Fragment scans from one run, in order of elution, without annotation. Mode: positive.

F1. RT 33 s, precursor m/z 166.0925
mz,intensity
77.0347,6
91.0525,16
102.0441,3
103.0530,100
104.0579,14
104.9647,2
107.0513,5
108.0442,3
119.0671,4
120.0801,89
121.0843,17

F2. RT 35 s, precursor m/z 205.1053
mz,intensity
91.0518,13
115.0534,28
116.0601,9
117.0611,14
118.0639,100
119.0669,12
130.0632,26
132.0813,32
142.0636,25
143.0720,63
144.0793,24
146.0603,67
159.0897,13
170.0595,23

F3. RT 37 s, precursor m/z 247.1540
mz,intensity
115.0535,8
117.0552,3
118.0643,52
119.0668,8
142.0658,10
143.0721,18
144.0799,31
145.0764,4
146.0586,100
147.0649,12
163.0396,5
170.0575,13
188.0704,35
194.9418,3

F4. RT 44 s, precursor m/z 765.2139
mz,intensity
317.0839,13
331.1021,9
443.0255,4
463.1445,100
464.1502,21
465.0858,5
540.0045,4
563.9602,3
601.9955,4
602.0276,4
622.0273,7
677.9820,6
695.9697,8
721.9454,7

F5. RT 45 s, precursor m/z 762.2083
mz,intensity
140.0670,10
200.9996,6
219.0180,6
303.0550,10
331.0991,6
463.1440,100
464.1486,10
598.0162,5
602.0132,6
619.1282,7
677.9711,15
695.9819,6
721.9669,12
739.9709,9

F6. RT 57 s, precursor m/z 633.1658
mz,intensity
243.0816,4
303.0501,33
304.0553,5
324.0231,9
325.0336,16
331.1001,100
332.1117,10
340.9995,5
377.0203,13
395.0275,16
396.0331,4
419.0307,6
503.0462,6
622.0277,22

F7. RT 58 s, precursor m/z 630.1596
mz,intensity
201.0070,14
219.0191,29
237.0281,17
303.0518,92
304.0572,16
324.0244,10
325.0318,19
331.1001,100
365.0756,11
377.0202,22
395.0311,26
419.0244,12
485.0364,13
503.0544,16

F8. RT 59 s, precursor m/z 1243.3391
mz,intensity
303.0492,11
304.0548,2
331.0999,3
465.0987,2
629.0483,2
631.1147,1
632.9794,1
633.1405,100
634.1443,30
635.1458,7
649.1126,3
951.1529,1

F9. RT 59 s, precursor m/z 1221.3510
mz,intensity
129.0548,2
147.0656,2
303.0505,100
304.0528,13
305.0565,2
465.1024,14
466.1049,2
611.1631,3

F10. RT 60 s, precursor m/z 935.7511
mz,intensity
129.0527,15
237.0294,5
302.9832,7
303.0518,100
304.0538,14
365.0756,6
419.0370,9
476.0692,6
503.0520,10
630.1304,9
630.6181,6
631.0955,15
649.1022,23
650.1050,16

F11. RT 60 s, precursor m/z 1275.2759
mz,intensity
303.0498,7
443.0053,10
517.0224,9
519.0201,97
520.0260,28
521.0205,15
633.1501,17
634.1560,13
658.0049,100
659.0088,56
660.0093,10
665.0802,44
666.0797,14
667.0767,9

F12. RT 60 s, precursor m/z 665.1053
mz,intensity
391.9822,18
392.9866,9
394.0007,10
427.9841,8
430.0018,7
452.9891,9
457.9908,7
519.0197,26
519.9802,6
520.0208,6
540.0082,15
558.0276,7
622.0308,100
623.0226,8

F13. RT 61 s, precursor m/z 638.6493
mz,intensity
303.0506,100
304.0520,15
377.0281,7
388.9586,6
392.9869,9
395.0243,15
396.0359,9
416.9862,5
452.9917,7
519.0193,19
540.0095,5
602.0227,12
622.0273,44
623.0346,8

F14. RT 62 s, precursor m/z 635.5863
mz,intensity
97.0284,10
161.0130,7
275.0448,7
303.0537,47
325.0300,17
331.1006,62
332.1027,11
337.2057,8
377.0168,16
395.0350,34
396.0417,8
622.0291,54
623.0296,13
633.1401,100

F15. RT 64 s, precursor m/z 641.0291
mz,intensity
397.0706,6
455.9810,7
455.9990,9
477.9932,8
517.9991,10
519.9650,5
537.9924,7
540.0109,13
562.0153,13
582.0186,11
602.0242,100
603.0334,14
619.9573,6
637.9745,7

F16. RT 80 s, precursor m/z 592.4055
mz,intensity
84.0797,6
112.0798,14
255.2141,7
256.2108,5
287.0572,7
435.2753,6
574.2766,8
574.3735,100
575.3739,37
576.3874,45
577.3605,8

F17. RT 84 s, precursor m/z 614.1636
mz,intensity
203.0288,18
219.0035,17
287.0534,53
288.0641,19
303.0488,31
308.0295,24
309.0392,43
324.9914,18
331.0631,14
331.1038,100
361.0219,23
379.0297,31
471.0904,18

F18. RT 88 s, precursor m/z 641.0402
mz,intensity
125.9884,4
337.2051,5
455.9885,6
477.9979,6
518.0004,8
519.0093,4
521.9991,4
541.0154,4
582.0249,7
601.9139,4
601.9591,5
602.0217,100
603.0287,8
637.9753,5

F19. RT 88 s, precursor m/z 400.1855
mz,intensity
115.9590,25
131.9733,7
133.9701,61
149.9870,8
151.9805,20
221.1082,100
222.1057,21
247.1234,19
247.9332,10
287.9535,10
331.9567,13
339.2211,24
352.2087,12
393.9688,14

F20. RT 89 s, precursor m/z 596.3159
mz,intensity
91.0358,4
110.0716,5
127.0866,4
143.1147,5
155.0828,9
213.0855,7
263.1406,13
287.0552,100
288.0576,18
290.1253,4
372.1613,4
576.3888,28
577.3913,13
578.3843,4

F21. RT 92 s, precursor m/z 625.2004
mz,intensity
331.9547,2
351.9602,2
393.9711,4
413.9775,2
415.9742,2
455.9883,3
475.9937,4
477.9915,6
478.9924,2
540.0072,16
541.0104,4
558.0178,6
622.0299,100
623.0331,34

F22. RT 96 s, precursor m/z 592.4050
mz,intensity
85.0279,3
112.0761,4
147.1129,4
157.1055,3
253.1968,9
255.2070,4
263.1390,5
433.2647,8
574.2344,4
574.3748,50
575.3790,18
576.3055,3
576.3865,100
577.3941,21

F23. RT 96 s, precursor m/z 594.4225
mz,intensity
112.0753,13
124.1108,3
147.1177,1
157.1008,1
161.1319,1
253.1957,4
255.2123,4
271.2091,2
435.2747,1
574.3729,14
575.3721,5
576.3888,100
577.3906,34
578.3928,6

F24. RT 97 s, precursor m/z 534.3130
mz,intensity
112.0750,23
113.0790,4
115.0409,6
127.0376,5
145.0508,10
161.1323,10
253.1935,5
414.3371,35
415.3391,10
456.1957,5
526.7457,4
527.7645,100
528.2650,41
528.7689,16

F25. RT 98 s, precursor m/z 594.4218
mz,intensity
112.0742,11
124.1118,1
147.1163,1
161.1321,2
253.1939,3
255.2121,5
256.2117,1
574.3719,5
575.3780,3
576.3890,100
577.3929,38
578.3934,8

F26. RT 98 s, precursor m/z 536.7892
mz,intensity
97.0285,3
112.0749,33
145.0476,5
161.1312,7
255.2085,5
414.3377,18
415.3440,5
456.1971,4
457.2106,4
479.1369,5
527.7645,100
528.2678,43
528.7690,19
529.2688,8

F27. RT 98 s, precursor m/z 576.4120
mz,intensity
107.0851,16
112.0757,100
114.0912,16
176.9828,15
253.1931,38
255.1533,15
255.1851,17
255.2107,24
277.0050,19
279.0016,15
329.1946,16
414.3383,44
574.3699,20

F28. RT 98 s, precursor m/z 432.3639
mz,intensity
112.0761,19
159.1148,2
161.1334,3
255.2096,5
256.2114,2
269.0858,2
271.2014,3
273.2209,8
274.2265,2
412.3206,6
414.2458,2
414.3375,100
415.3404,25
416.3463,4

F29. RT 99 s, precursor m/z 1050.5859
mz,intensity
115.0381,2
253.1937,2
295.0986,2
394.3056,4
430.3320,3
576.3875,3
622.0262,3
1030.5221,3
1031.5068,3
1032.5347,100
1033.5352,48
1034.5422,17
1035.5406,2
1048.5231,4

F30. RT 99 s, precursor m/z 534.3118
mz,intensity
85.0288,6
112.0741,35
121.1009,5
127.0352,5
161.1308,4
253.1975,5
329.0826,6
414.3364,43
415.3382,11
456.1986,8
479.1393,7
527.7644,100
528.2666,45
528.7633,7

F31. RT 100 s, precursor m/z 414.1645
mz,intensity
146.0839,2
172.0972,5
173.0955,2
195.0844,2
196.0797,3
211.0582,2
221.1080,100
222.1126,10
247.1247,15
248.1192,2
269.0704,7
331.2161,2
337.2043,2
366.1771,10

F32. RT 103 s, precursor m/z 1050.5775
mz,intensity
133.0471,4
325.1029,4
433.3554,4
576.3778,9
622.0320,9
1032.3354,5
1032.4010,7
1032.5398,100
1033.5331,59
1034.5508,15

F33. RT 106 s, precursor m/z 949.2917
mz,intensity
97.0259,7
167.0344,10
175.0429,7
207.0661,71
208.0692,11
275.0904,9
303.0510,100
304.0556,17
479.0952,10
507.0925,21
603.1141,20
621.1242,26
622.1220,11
639.1359,15

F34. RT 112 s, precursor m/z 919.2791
mz,intensity
129.0529,3
145.0276,5
167.0338,10
177.0242,3
177.0542,51
178.0565,6
217.0853,3
245.0794,7
246.0856,3
291.0865,17
292.0883,5
303.0505,100
304.0557,10
465.0944,3

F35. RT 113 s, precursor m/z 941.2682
mz,intensity
177.0564,11
303.0524,7
315.0841,8
339.2301,6
390.6949,6
391.0883,5
493.1416,8
494.1304,8
527.1183,9
633.1059,5
639.1891,100
640.1906,31
641.1836,5

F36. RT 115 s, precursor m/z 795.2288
mz,intensity
110.0713,58
209.1036,15
263.1392,100
264.1481,13
310.1416,16
311.1379,11
350.1462,12
372.1701,11
464.2218,11
540.0007,11
655.2858,16
711.9276,18
729.9361,14
792.3450,10

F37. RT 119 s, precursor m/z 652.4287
mz,intensity
147.1163,9
161.1342,7
255.2107,36
273.2263,7
435.2760,11
545.3455,26
546.3475,8
574.3739,33
575.3795,14
592.3853,100
593.3896,33
594.3969,9
634.3896,18
635.3893,7

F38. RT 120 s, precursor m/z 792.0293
mz,intensity
110.0696,43
155.0808,8
263.1388,100
264.1412,14
310.1384,17
311.1360,15
372.1674,7
443.2045,8
464.2151,13
492.2222,8
527.7419,11
528.2449,8
577.2742,12
655.2836,10

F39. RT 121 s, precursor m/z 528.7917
mz,intensity
126.1262,19
127.0391,18
145.0494,42
147.1150,34
161.1319,92
255.2100,60
273.2235,16
416.3529,100
417.3551,25
457.2045,66
457.7065,31
479.1374,25
519.7665,52
520.2610,30

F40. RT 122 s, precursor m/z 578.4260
mz,intensity
114.0900,9
126.1269,7
147.1156,11
159.1179,8
161.1315,30
173.1329,7
255.2107,100
256.2129,24
273.2221,14
435.2794,17
436.2783,7
560.3969,51
561.4015,18
576.3939,7

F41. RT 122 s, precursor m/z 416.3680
mz,intensity
95.0833,10
114.0887,12
124.1100,11
126.1281,11
161.1315,87
162.1355,12
255.2114,85
256.2114,22
273.2208,100
274.2262,13
398.3420,88
399.3188,16
399.3524,15
414.3384,21

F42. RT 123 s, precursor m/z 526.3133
mz,intensity
107.0875,21
109.0244,17
115.0407,24
145.0489,20
147.1166,18
161.1304,49
173.1331,13
255.2083,64
398.3412,18
416.2940,16
416.3528,100
417.3567,30
457.2107,19
519.7684,28

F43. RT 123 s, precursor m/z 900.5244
mz,intensity
97.0283,54
124.1187,31
145.0502,91
255.2123,100
256.2192,33
273.2224,61
279.1241,28
303.0468,67
396.3321,28
414.3412,58
622.0281,46
723.3118,28

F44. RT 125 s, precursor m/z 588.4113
mz,intensity
134.0986,10
136.1110,46
138.1242,6
140.1031,10
157.1015,6
159.1128,9
253.1948,33
255.2121,6
558.0208,18
568.3640,72
569.3662,39
570.3721,20
586.0583,7
586.3715,100

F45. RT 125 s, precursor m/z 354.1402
mz,intensity
209.0313,5
210.0368,100
211.0394,15
212.0314,4
212.0492,4
221.1068,51
222.1110,7
247.1234,11
248.1276,2
253.0791,77
254.0827,11
255.0756,5
279.0945,21
280.0975,3

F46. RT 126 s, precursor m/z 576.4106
mz,intensity
127.0377,6
142.1220,7
147.1157,11
159.1154,7
161.1317,20
189.1649,6
255.2109,100
256.2129,22
273.2187,9
396.3286,16
397.3271,6
414.3397,17
415.3456,8
435.2766,15

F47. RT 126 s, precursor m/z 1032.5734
mz,intensity
115.0371,19
127.0366,19
163.0650,19
255.2146,54
259.0855,17
273.2230,20
396.3239,66
414.3376,100
415.3382,26
435.2727,15
576.3907,25
1028.5020,25
1029.4969,30
1030.5183,22

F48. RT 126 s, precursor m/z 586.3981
mz,intensity
133.0499,9
134.0957,23
135.1062,9
136.1113,100
137.1130,11
161.1329,12
253.1946,31
271.2082,13
271.9671,10
388.3196,10
558.0170,55
559.0333,14
568.3632,86
569.3538,30

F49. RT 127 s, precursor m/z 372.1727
mz,intensity
133.0726,2
148.0503,69
148.0864,17
149.0512,3
149.0863,3
176.0815,100
177.0837,8
237.1206,2
239.1170,2
246.9232,2
247.9349,2
269.9333,2
271.9357,2
291.9441,2

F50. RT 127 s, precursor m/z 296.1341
mz,intensity
85.0286,3
183.0297,5
209.0249,8
210.0381,100
211.0413,21
212.0359,5
221.1069,20
227.0647,7
247.1268,4
253.0812,21
254.0822,10
255.0787,3
279.0291,4
279.0966,5

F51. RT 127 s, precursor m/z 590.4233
mz,intensity
134.0990,15
140.1072,77
161.1356,27
253.1987,33
255.2086,100
256.2184,17
271.2062,13
435.2705,29
436.2746,13
572.3935,48
573.4005,16
574.3787,48
576.3965,13
588.3785,12

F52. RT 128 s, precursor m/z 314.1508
mz,intensity
91.0531,6
93.0709,3
103.0549,11
117.0329,16
121.0642,40
122.0732,3
134.0357,4
145.0285,74
146.0396,3
149.0583,16
177.0552,100
178.0593,16
195.0805,3
258.0247,3

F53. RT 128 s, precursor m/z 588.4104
mz,intensity
134.0956,22
136.1098,50
140.1046,7
147.1187,6
159.1155,8
161.1326,17
253.1986,6
255.2122,44
256.2163,8
435.2669,10
558.0223,10
570.3777,100
571.3823,30
572.3828,15

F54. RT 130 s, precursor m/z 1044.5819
mz,intensity
119.0853,19
136.1130,28
140.1052,100
163.0587,37
253.1956,21
255.2121,38
273.2190,26
295.1003,18
412.3243,47
603.0856,31
1026.5217,44
1027.5154,33
1029.4752,21
1030.5012,50

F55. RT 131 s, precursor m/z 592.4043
mz,intensity
140.1069,68
147.1137,13
161.1319,29
253.1972,9
255.2103,100
256.2129,20
273.2226,16
435.2755,44
436.2745,11
574.3733,31
575.3694,11
576.3802,10
578.3978,6
592.3967,12

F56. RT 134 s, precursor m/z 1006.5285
mz,intensity
110.0703,21
155.0794,28
263.1385,100
264.1401,20
367.2322,53
368.2414,16
395.2277,37
396.2305,21
409.2007,18
464.2119,39
549.3080,20
563.2845,17
792.3484,16
808.8910,24

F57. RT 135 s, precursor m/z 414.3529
mz,intensity
121.1018,13
124.1153,13
145.1020,20
147.1175,17
157.0998,17
159.1170,16
160.1187,11
171.1194,24
253.1964,68
254.1989,36
271.2050,55
272.2052,20
396.3264,100
397.3261,14

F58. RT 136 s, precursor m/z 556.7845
mz,intensity
131.0850,7
147.1174,6
149.0953,19
157.1007,8
163.1118,9
253.1962,20
412.3247,8
456.1980,35
456.7015,20
517.7485,9
518.2476,13
526.7557,100
527.2592,53
527.7574,17

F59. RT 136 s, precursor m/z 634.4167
mz,intensity
149.0958,17
157.1011,9
163.1115,6
253.1952,55
254.1985,10
271.2059,19
433.2595,12
545.3456,18
546.3494,8
556.3634,9
574.3730,100
575.3756,36
576.3795,8
616.3837,10

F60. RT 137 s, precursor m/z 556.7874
mz,intensity
149.0960,35
157.1004,25
237.0292,16
253.1963,36
363.0619,15
388.7001,15
412.3257,25
414.3359,23
456.2008,50
456.7003,18
526.7555,100
527.2565,63
527.7628,27
535.7431,18

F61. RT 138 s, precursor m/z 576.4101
mz,intensity
114.0903,12
126.1265,11
133.1003,9
147.1162,15
157.1006,30
159.1159,11
171.1164,7
253.1948,100
254.1982,21
271.2058,22
433.2582,6
558.3780,98
559.3818,34
560.3842,7

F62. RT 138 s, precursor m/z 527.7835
mz,intensity
126.1266,14
145.0497,14
147.1163,15
157.1009,25
253.1956,39
414.3367,47
415.3392,16
456.1988,48
456.7005,21
461.7446,21
479.1369,18
518.7595,100
519.2585,68
519.7593,27

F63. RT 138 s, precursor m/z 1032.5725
mz,intensity
145.0490,17
163.0599,18
253.1952,24
271.2055,11
295.1026,10
325.1144,8
396.3254,56
397.3290,15
414.3364,100
415.3397,27
576.3896,38
577.3903,14
900.4935,7
1014.5206,6

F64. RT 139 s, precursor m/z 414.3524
mz,intensity
147.1165,21
157.1004,38
159.1160,30
161.1321,33
175.1110,17
253.1953,100
254.1990,20
255.2108,28
271.2057,75
272.2091,17
273.2219,34
396.3263,95
397.3286,29
398.3412,30

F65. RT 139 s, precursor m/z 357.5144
mz,intensity
126.1251,14
145.1010,12
147.1170,17
157.1017,16
159.1171,16
170.9930,15
177.0070,12
189.0057,12
201.0059,17
219.0198,26
237.0288,100
253.1952,20
261.0289,23
279.0364,19

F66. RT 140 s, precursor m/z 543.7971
mz,intensity
97.0282,14
127.0398,17
145.0494,33
149.0952,16
161.1320,36
255.2112,59
273.2230,36
385.3096,18
414.3354,100
415.3405,18
416.3524,23
435.2755,28
474.3571,79
475.3600,15

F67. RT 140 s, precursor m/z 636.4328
mz,intensity
149.0961,12
161.1324,8
255.2115,44
256.2154,9
273.2219,7
435.2749,29
436.2794,8
547.3634,17
548.3665,6
558.3795,7
576.3901,100
577.3930,36
578.3958,7
618.4011,10

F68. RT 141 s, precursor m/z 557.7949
mz,intensity
131.0845,7
149.0959,16
161.1319,15
163.1111,7
255.2106,9
457.2069,68
457.7083,30
458.2112,10
518.7592,11
519.2552,13
519.7562,6
527.7643,100
528.2661,53
528.7672,21

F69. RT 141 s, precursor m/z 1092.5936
mz,intensity
145.0486,8
149.0961,6
163.0598,8
255.2108,9
273.2212,9
295.1019,4
325.1147,4
385.3102,4
414.3369,3
1003.5124,3
1032.5337,100
1033.5375,49
1034.5421,18
1074.5427,5

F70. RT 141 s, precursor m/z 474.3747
mz,intensity
131.0852,7
149.0956,24
161.1322,32
162.1292,7
163.1122,11
255.2113,32
256.2160,8
273.2216,100
274.2263,17
385.3109,25
396.3260,13
414.3382,82
415.3419,23
456.3468,9

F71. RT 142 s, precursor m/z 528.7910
mz,intensity
145.0486,16
161.1321,37
255.2109,28
358.1723,17
416.3529,63
417.3555,18
457.2074,90
457.7088,40
458.2099,13
462.7529,16
479.1380,13
519.7677,100
520.2677,66
520.7682,24

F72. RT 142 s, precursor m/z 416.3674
mz,intensity
114.0909,8
124.1112,7
126.1265,10
145.1006,8
147.1163,17
159.1165,12
161.1319,100
162.1356,10
255.2109,74
256.2139,15
273.2218,98
274.2256,20
398.3426,89
399.3445,29

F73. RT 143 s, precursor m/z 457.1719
mz,intensity
85.0276,40
97.0279,68
99.0432,8
109.0273,21
115.0382,64
127.0385,68
133.0488,18
145.0496,100
163.0593,17
193.0491,6
223.0627,6
241.0723,14
259.0817,7
295.1046,7

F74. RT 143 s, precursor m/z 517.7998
mz,intensity
85.0274,4
97.0279,6
115.0384,5
127.0386,6
145.0495,12
161.1325,7
163.0611,4
255.2107,17
256.2151,3
273.2215,7
398.3411,5
416.3523,100
417.3566,30
418.3592,5

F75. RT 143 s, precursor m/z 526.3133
mz,intensity
126.1268,11
145.0491,19
147.1162,11
161.1321,41
255.2108,32
416.3524,80
417.3556,21
457.2072,89
457.7092,34
462.7508,18
479.1378,13
519.7669,100
520.2661,54
520.7664,15

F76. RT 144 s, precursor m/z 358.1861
mz,intensity
97.0266,18
98.9743,21
147.1172,24
158.9965,17
161.1319,53
173.1304,19
177.0080,22
189.0092,24
201.0073,26
219.0180,48
237.0278,100
255.2108,32
261.0255,21
279.0382,35

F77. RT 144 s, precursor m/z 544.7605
mz,intensity
127.0374,9
145.0501,10
161.1328,9
234.9884,12
255.2105,32
273.2240,10
275.9928,29
276.9992,12
378.0308,13
398.3461,8
414.3377,16
416.3519,100
417.3578,30
474.3554,12

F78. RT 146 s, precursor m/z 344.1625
mz,intensity
91.0496,5
105.0339,6
117.0327,31
119.0475,10
134.0312,5
136.0440,3
145.0279,100
146.0316,11
149.0596,16
151.0768,16
163.0741,3
177.0559,88
178.0619,17
240.2391,4

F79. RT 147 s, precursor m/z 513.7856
mz,intensity
97.0272,23
114.0903,23
126.1259,36
145.1027,21
147.1165,26
161.1310,96
255.2114,62
273.2204,21
416.3525,100
442.1998,49
447.7429,21
449.1313,32
504.7593,36
505.2605,35

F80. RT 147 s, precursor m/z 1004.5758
mz,intensity
115.0419,25
116.0398,12
145.0508,13
163.0624,13
211.0565,20
255.2087,32
273.2202,47
295.1044,26
398.3441,20
416.3508,100
417.3567,26
435.2672,22
578.4007,30
1002.5010,18

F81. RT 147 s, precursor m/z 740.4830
mz,intensity
114.0913,16
127.0378,9
144.1372,6
145.0495,26
147.1160,9
161.1322,19
163.0600,11
255.2106,100
256.2148,23
273.2229,17
416.3550,7
597.3226,12
722.4460,52
723.4479,22

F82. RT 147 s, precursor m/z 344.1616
mz,intensity
117.0322,21
118.0340,4
119.0491,14
123.0753,5
136.0493,6
145.0281,82
146.0300,5
149.0582,17
151.0750,28
152.0777,9
177.0542,100
178.0592,9
197.0446,5

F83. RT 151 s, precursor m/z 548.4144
mz,intensity
107.0846,9
114.0890,11
126.1262,15
147.1181,11
161.1325,25
173.1318,11
255.2111,100
256.2119,20
273.2165,9
369.2558,7
405.2631,16
494.0082,8
530.3851,42
531.3915,16

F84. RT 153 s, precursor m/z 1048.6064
mz,intensity
97.0282,30
145.0552,51
163.0667,44
231.0629,40
255.2106,52
259.0822,30
273.2212,44
295.1028,30
326.1122,37
412.3541,53
430.3688,100
592.4178,35
622.0298,38
1030.5187,31

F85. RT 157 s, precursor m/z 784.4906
mz,intensity
207.0645,100
208.0721,15
255.2103,36
273.2205,9
307.0947,9
325.1070,33
326.1271,9
351.0828,18
369.1189,30
462.1914,23
641.3401,14
766.4448,15
767.4468,12
782.4602,9

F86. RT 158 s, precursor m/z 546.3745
mz,intensity
110.0709,26
156.0760,100
157.0794,7
295.2080,5
319.2429,7
337.2551,13
446.3154,9
474.3117,5
492.3221,41
493.3229,13
510.3339,50
511.3341,18
528.3456,28
529.3421,16

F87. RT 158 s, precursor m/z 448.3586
mz,intensity
145.0997,17
147.1151,17
159.1140,20
161.1333,16
173.1308,31
187.1493,20
191.1083,15
227.1751,16
251.1787,20
269.1917,24
287.1999,100
305.2067,32
430.3317,99
431.3313,38

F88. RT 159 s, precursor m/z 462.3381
mz,intensity
107.0854,14
127.1150,14
151.1051,12
169.1047,14
171.1171,18
237.1637,20
255.1724,23
273.1841,91
283.1678,21
301.1762,100
302.1841,33
319.1992,20
444.3099,89
445.3156,30

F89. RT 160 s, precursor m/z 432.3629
mz,intensity
140.1087,8
147.1141,9
149.0953,7
159.1174,6
161.1310,39
162.1360,12
163.1072,6
255.2115,39
256.2137,6
273.2234,62
274.2247,16
414.3388,100
415.3430,29
430.3215,7

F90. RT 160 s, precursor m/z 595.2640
mz,intensity
121.0633,24
140.1053,23
161.1354,28
201.0528,54
255.2113,66
256.2208,25
267.1028,30
269.0995,18
293.0775,58
430.1650,34
431.1755,18
435.2722,41
576.3911,100
577.3925,22

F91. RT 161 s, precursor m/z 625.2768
mz,intensity
201.0550,4
323.0930,3
331.9557,3
393.9716,4
413.9771,3
455.9880,3
460.1763,3
475.9947,4
477.9904,6
540.0070,15
541.0099,4
558.0167,5
622.0292,100
623.0324,32

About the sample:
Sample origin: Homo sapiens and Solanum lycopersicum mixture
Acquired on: maXis
Study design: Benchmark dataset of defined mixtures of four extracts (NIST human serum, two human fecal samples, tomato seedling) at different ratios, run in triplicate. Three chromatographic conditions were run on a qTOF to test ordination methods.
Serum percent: 50
Extract: 70/30 methanol/water, SPE Oasis HLB
Material: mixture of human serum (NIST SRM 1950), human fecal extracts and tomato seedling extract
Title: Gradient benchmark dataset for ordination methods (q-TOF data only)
